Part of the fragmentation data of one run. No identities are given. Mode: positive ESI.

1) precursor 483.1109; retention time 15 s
│ peak_mz │ I │
│ 107.9935 │ 54 │
│ 130.0500 │ 482 │
│ 131.0455 │ 357 │
│ 162.0225 │ 99 │
│ 177.0330 │ 999 │
│ 179.0487 │ 159 │
│ 185.9597 │ 91 │
│ 201.9339 │ 118 │
│ 209.0055 │ 189 │
│ 211.0211 │ 140 │
│ 231.0438 │ 638 │
│ 235.0211 │ 444 │
│ 355.0744 │ 576 │
│ 483.1104 │ 475 │

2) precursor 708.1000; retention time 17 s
│ peak_mz │ I │
│ 201.9337 │ 273 │
│ 202.9361 │ 31 │
│ 203.0525 │ 25 │
│ 203.9316 │ 326 │
│ 365.1058 │ 999 │
│ 366.1089 │ 191 │

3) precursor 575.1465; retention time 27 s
│ peak_mz │ I │
│ 54.9770 │ 29 │
│ 136.0617 │ 258 │
│ 159.0280 │ 999 │
│ 175.0230 │ 741 │
│ 190.0527 │ 29 │
│ 291.0692 │ 386 │
│ 295.7460 │ 39 │
│ 307.0648 │ 611 │
│ 323.7228 │ 32 │
│ 472.4183 │ 40 │
│ 500.2902 │ 42 │

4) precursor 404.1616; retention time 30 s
│ peak_mz │ I │
│ 148.0067 │ 388 │
│ 149.0147 │ 88 │
│ 164.0015 │ 532 │
│ 165.0096 │ 212 │
│ 175.0731 │ 59 │
│ 191.9965 │ 582 │
│ 192.0565 │ 158 │
│ 207.0803 │ 526 │
│ 251.0702 │ 236 │
│ 271.0879 │ 95 │
│ 301.0977 │ 270 │
│ 317.0931 │ 999 │
│ 318.0956 │ 73 │
│ 404.1616 │ 367 │

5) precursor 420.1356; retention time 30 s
│ peak_mz │ I │
│ 86.0965 │ 49 │
│ 163.9806 │ 109 │
│ 179.9753 │ 61 │
│ 189.0477 │ 31 │
│ 207.9706 │ 650 │
│ 208.0317 │ 56 │
│ 223.0545 │ 404 │
│ 267.0437 │ 299 │
│ 317.0728 │ 101 │
│ 333.0659 │ 999 │
│ 334.0706 │ 50 │
│ 361.0626 │ 106 │
│ 402.8516 │ 28 │
│ 420.1353 │ 391 │

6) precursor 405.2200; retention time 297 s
│ peak_mz │ I │
│ 50.9872 │ 25 │
│ 65.0915 │ 27 │
│ 78.0666 │ 29 │
│ 96.8775 │ 33 │
│ 149.9330 │ 39 │
│ 207.0989 │ 56 │
│ 221.1151 │ 661 │
│ 222.1190 │ 36 │
│ 267.2421 │ 34 │
│ 306.8342 │ 33 │
│ 331.2236 │ 133 │
│ 375.2172 │ 63 │
│ 405.2249 │ 999 │

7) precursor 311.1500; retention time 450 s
│ peak_mz │ I │
│ 131.0003 │ 337 │
│ 140.9847 │ 78 │
│ 143.0008 │ 192 │
│ 145.0163 │ 69 │
│ 157.0162 │ 139 │
│ 170.9955 │ 211 │
│ 174.9901 │ 409 │
│ 181.0515 │ 116 │
│ 185.0110 │ 462 │
│ 189.0059 │ 999 │
│ 195.0685 │ 60 │
│ 199.0267 │ 203 │
│ 203.0215 │ 438 │
│ 213.0437 │ 65 │

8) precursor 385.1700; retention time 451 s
│ peak_mz │ I │
│ 131.0003 │ 187 │
│ 140.9845 │ 419 │
│ 143.0004 │ 225 │
│ 155.0006 │ 170 │
│ 170.9951 │ 239 │
│ 174.9904 │ 409 │
│ 185.0108 │ 200 │
│ 189.0058 │ 999 │
│ 203.0213 │ 212 │
│ 209.0111 │ 244 │
│ 211.0259 │ 226 │
│ 215.0205 │ 217 │
│ 223.0264 │ 207 │
│ 385.1679 │ 889 │

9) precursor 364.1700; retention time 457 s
│ peak_mz │ I │
│ 132.9956 │ 545 │
│ 142.9806 │ 485 │
│ 159.0115 │ 468 │
│ 171.0110 │ 549 │
│ 176.9855 │ 630 │
│ 187.0061 │ 663 │
│ 191.0008 │ 999 │
│ 205.0156 │ 482 │
│ 213.0228 │ 470 │
│ 225.0220 │ 392 │
│ 227.0375 │ 451 │
│ 231.0323 │ 973 │
│ 267.0686 │ 336 │
│ 364.1657 │ 452 │

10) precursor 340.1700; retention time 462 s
│ peak_mz │ I │
│ 132.9958 │ 158 │
│ 144.9960 │ 152 │
│ 159.0113 │ 156 │
│ 169.0321 │ 159 │
│ 171.0112 │ 150 │
│ 172.9903 │ 191 │
│ 176.9855 │ 515 │
│ 185.0270 │ 155 │
│ 187.0064 │ 286 │
│ 191.0010 │ 999 │
│ 203.0012 │ 176 │
│ 205.0168 │ 314 │
│ 227.0375 │ 332 │
│ 241.0536 │ 181 │

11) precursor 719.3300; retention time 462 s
│ peak_mz │ I │
│ 157.0159 │ 135 │
│ 170.9949 │ 185 │
│ 174.9901 │ 362 │
│ 185.0110 │ 335 │
│ 189.0056 │ 853 │
│ 197.0106 │ 60 │
│ 199.0264 │ 138 │
│ 201.0052 │ 76 │
│ 203.0221 │ 296 │
│ 211.0268 │ 77 │
│ 225.0424 │ 342 │
│ 239.0579 │ 259 │
│ 335.1520 │ 71 │
│ 337.1677 │ 999 │

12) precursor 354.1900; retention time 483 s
│ peak_mz │ I │
│ 116.9720 │ 455 │
│ 116.9846 │ 319 │
│ 131.0002 │ 300 │
│ 143.0003 │ 210 │
│ 145.0163 │ 290 │
│ 157.0162 │ 254 │
│ 158.9951 │ 363 │
│ 170.9956 │ 211 │
│ 173.0105 │ 457 │
│ 174.9902 │ 852 │
│ 177.0063 │ 535 │
│ 181.0521 │ 283 │
│ 189.0056 │ 999 │
│ 331.1780 │ 231 │

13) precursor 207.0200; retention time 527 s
│ peak_mz │ I │
│ 115.9641 │ 999 │
│ 116.9724 │ 58 │
│ 133.9747 │ 367 │
│ 156.9909 │ 32 │
│ 165.9909 │ 58 │
│ 184.0017 │ 119 │

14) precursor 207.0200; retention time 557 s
│ peak_mz │ I │
│ 58.0656 │ 28 │
│ 115.9642 │ 999 │
│ 116.0527 │ 24 │
│ 116.9722 │ 29 │
│ 133.9749 │ 350 │
│ 156.9912 │ 24 │
│ 165.9913 │ 70 │
│ 184.0021 │ 102 │

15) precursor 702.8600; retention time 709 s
│ peak_mz │ I │
│ 90.9766 │ 529 │
│ 115.1560 │ 53 │
│ 126.1513 │ 54 │
│ 143.0197 │ 53 │
│ 147.0332 │ 58 │
│ 158.9642 │ 489 │
│ 184.0735 │ 577 │
│ 226.9518 │ 999 │
│ 284.0794 │ 52 │
│ 469.0359 │ 64 │
│ 524.9329 │ 70 │

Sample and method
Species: Mus musculus
Mass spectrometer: Q Exactive
Preparation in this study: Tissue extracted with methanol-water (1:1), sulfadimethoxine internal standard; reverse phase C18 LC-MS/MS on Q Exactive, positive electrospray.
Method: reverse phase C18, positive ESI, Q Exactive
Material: liver
Extract: methanol-water (1:1)
Title: ABX 3D Mouse Plates 1-16
